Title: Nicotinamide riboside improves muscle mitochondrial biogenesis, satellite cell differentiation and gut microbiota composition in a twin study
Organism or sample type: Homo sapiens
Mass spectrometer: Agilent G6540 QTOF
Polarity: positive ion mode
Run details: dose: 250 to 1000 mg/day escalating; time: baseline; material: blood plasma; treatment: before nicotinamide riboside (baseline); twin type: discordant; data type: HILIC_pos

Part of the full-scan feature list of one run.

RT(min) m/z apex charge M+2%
9.53 452.394 6.0e2 - -
9.54 350.324 5.4e2 - -
9.54 336.324 5.0e2 - -
9.55 380.337 7.0e2 - -
9.55 468.389 6.8e2 - -
9.55 428.336 5.9e2 - -
9.56 193.930 4.8e2 - -
9.56 600.469 4.1e2 - -
9.57 496.415 5.4e2 - -
9.58 235.001 6.2e2 - -
9.58 437.343 5.8e2 - -
9.59 312.361 7.3e2 - -
9.60 208.132 6.0e2 - -
9.60 243.286 4.7e2 - -
9.60 277.197 3.8e2 - -
9.63 218.985 6.6e2 - -
9.64 336.327 6.1e2 - -
9.64 223.990 3.9e2 - -
9.65 225.131 7.1e2 - -
9.66 234.999 6.8e2 - -
9.66 113.132 3.9e2 - -
9.66 275.934 3.9e2 - -
9.67 105.954 1.2e3 - -
9.68 496.421 4.8e2 - -
9.69 172.956 4.6e2 - -
9.69 251.183 4.3e2 - -
9.70 237.233 8.8e2 - -
9.70 237.169 5.1e2 - -
9.70 157.170 4.1e2 - -
9.72 325.204 3.8e2 - -
9.73 437.346 7.8e2 - -
9.73 161.070 5.8e2 - -
9.74 310.311 8.9e2 - -
9.74 139.048 4.7e2 - -
9.75 437.343 8.9e2 - -
9.75 211.086 5.0e2 - -
9.75 243.286 4.9e2 - -
9.75 408.367 4.6e2 - -
9.76 350.325 5.2e2 - -
9.76 239.083 4.2e2 - -
9.79 112.039 7.3e2 - -
9.79 111.055 6.2e2 - -
9.79 226.160 4.9e2 - -
9.80 468.389 4.8e2 - -
9.82 322.284 5.4e2 - -
9.82 226.178 4.5e2 - -
9.82 372.348 3.9e2 - -
9.82 385.348 3.9e2 - -
9.83 272.233 4.5e2 - -
9.84 276.196 9.8e2 - -
9.84 139.122 9.4e2 - -
9.85 103.050 5.6e2 - -
9.85 123.086 5.3e2 - -
9.86 193.143 8.4e2 - -
9.86 279.160 7.2e2 - -
9.86 664.458 7.0e2 - -
9.86 336.326 6.8e2 - -
9.88 104.070 8.4e2 - -
9.88 137.071 5.3e2 - -
9.88 316.321 4.6e2 - -
9.88 452.389 4.0e2 - -
9.89 130.159 1.7e3 - -
9.89 229.199 6.2e2 - -
9.89 384.405 5.9e2 - -
9.89 429.404 5.6e2 - -
9.89 350.323 4.1e2 - -
9.89 538.539 3.8e2 - -
9.90 222.113 1.4e3 - -
9.90 393.290 5.5e2 - -
9.90 111.091 4.5e2 - -
9.91 295.210 4.4e2 - -
9.92 273.256 5.4e2 - -
9.92 325.200 5.0e2 - -
9.92 419.317 4.6e2 - -
9.93 227.175 5.6e2 - -
9.93 340.351 4.6e2 - -
9.95 512.416 4.8e2 - -
9.95 89.060 4.1e2 - -
9.95 322.288 4.1e2 - -
9.96 90.935 4.5e2 - -
9.98 141.067 4.4e2 - -
9.98 226.158 4.3e2 - -
9.98 193.930 4.0e2 - -
9.99 212.148 6.2e2 - -
10.00 584.473 3.9e2 - -
10.01 225.130 7.1e2 - -
10.01 369.385 4.1e2 - -
10.02 424.362 4.3e2 - -
10.02 275.933 4.0e2 - -
10.04 239.083 5.2e2 - -
10.04 273.253 4.2e2 - -
10.04 178.121 4.0e2 - -
10.05 123.084 8.8e2 - -
10.05 316.321 4.3e2 - -
10.06 350.324 5.5e2 - -
10.07 141.958 1.1e3 - -
10.07 114.090 5.8e2 - -
10.08 124.039 4.8e2 - -
10.09 162.126 5.3e2 - -
10.09 179.127 4.5e2 - -
10.09 256.172 4.5e2 - -
10.09 89.060 3.8e2 - -
10.12 218.983 5.4e2 - -
10.12 181.168 4.8e2 - -
10.12 364.337 4.5e2 - -
10.14 150.112 5.3e2 - -
10.15 208.134 7.3e2 - -
10.15 658.509 4.2e2 - -
10.16 158.154 1.1e3 - -
10.16 227.173 6.7e2 - -
10.17 256.176 5.4e2 - -
10.18 225.130 1.0e3 - -
10.18 309.226 5.3e2 - -
10.19 209.138 5.9e2 - -
10.19 195.186 5.9e2 - -
10.19 273.254 5.9e2 - -
10.19 226.179 5.5e2 - -
10.20 149.023 1.5e3 - -
10.21 226.162 5.6e2 - -
10.21 496.419 5.0e2 - -
10.22 310.310 5.5e2 - -
10.22 452.394 4.4e2 - -
10.23 435.322 1.1e3 - -
10.23 240.178 6.1e2 - -
10.23 350.323 6.0e2 - -
10.23 424.364 3.9e2 - -
10.24 392.288 2.2e3 - -
10.24 196.153 4.7e2 - -
10.24 210.163 4.4e2 - -
10.25 322.286 5.3e2 - -
10.26 103.049 7.3e2 - -
10.26 183.115 4.5e2 - -
10.27 325.201 4.9e2 - -
10.27 372.347 4.3e2 - -
10.28 279.159 9.2e2 - -
10.28 237.232 5.8e2 - -
10.29 142.097 9.9e2 - -
10.30 59.049 4.2e2 - -
10.30 556.437 3.9e2 - -
10.31 123.055 7.9e2 - -
10.31 137.070 6.4e2 - -
10.31 309.231 4.9e2 - -
10.32 146.080 5.4e2 - -
10.32 166.121 4.1e2 - -
10.33 172.956 6.8e2 - -
10.33 316.319 4.6e2 - -
10.33 350.328 3.9e2 - -
10.35 309.227 6.2e2 - -
10.35 239.084 5.9e2 - -
10.35 179.128 4.3e2 - -
10.37 136.112 1.2e3 - -
10.38 145.076 8.1e2 - -
10.38 203.064 8.0e2 - -
10.39 281.195 8.0e2 - -
10.39 141.102 3.9e2 - -
10.40 165.112 8.4e2 - -
10.40 196.152 6.9e2 - -
10.41 236.149 5.1e2 - -
10.41 193.931 4.3e2 - -
10.41 239.081 4.3e2 - -
10.41 408.367 4.1e2 - -
10.42 251.185 1.0e3 - -
10.42 139.053 4.1e2 - -
10.43 210.163 4.0e2 - -
10.45 185.127 4.6e2 - -
10.45 114.091 4.5e2 - -
10.46 394.165 1.3e3 - -
10.46 109.076 1.2e3 - -
10.46 556.441 4.5e2 - -
10.46 182.137 4.3e2 - -
10.46 125.071 3.9e2 - -
10.47 124.039 5.2e2 - -
10.48 209.139 7.8e2 - -
10.48 89.060 5.7e2 - -
10.48 413.266 4.5e2 - -
10.48 113.132 4.4e2 - -
10.48 312.239 4.3e2 - -
10.48 239.083 4.3e2 - -
10.50 272.232 5.1e2 - -
10.51 437.347 8.5e2 - -
10.51 148.112 3.9e2 - -
10.53 117.091 5.9e2 - -
10.54 227.171 5.7e2 - -
10.54 199.133 5.7e2 - -
10.54 395.168 5.4e2 - -
10.54 103.050 4.9e2 - -
10.56 223.154 1.3e3 - -
10.56 225.132 7.3e2 - -
10.57 295.212 9.6e2 - -
10.58 240.182 4.6e2 - -
10.59 193.143 1.2e3 - -
10.60 143.118 6.7e2 - -
10.60 419.317 4.4e2 - -
10.60 151.035 3.9e2 - -
10.62 383.399 2.3e3 1 -
10.62 309.225 6.8e2 - -
10.62 196.153 5.8e2 - -
10.62 395.164 4.7e2 - -
10.62 251.154 4.3e2 - -
10.62 369.384 4.0e2 - -
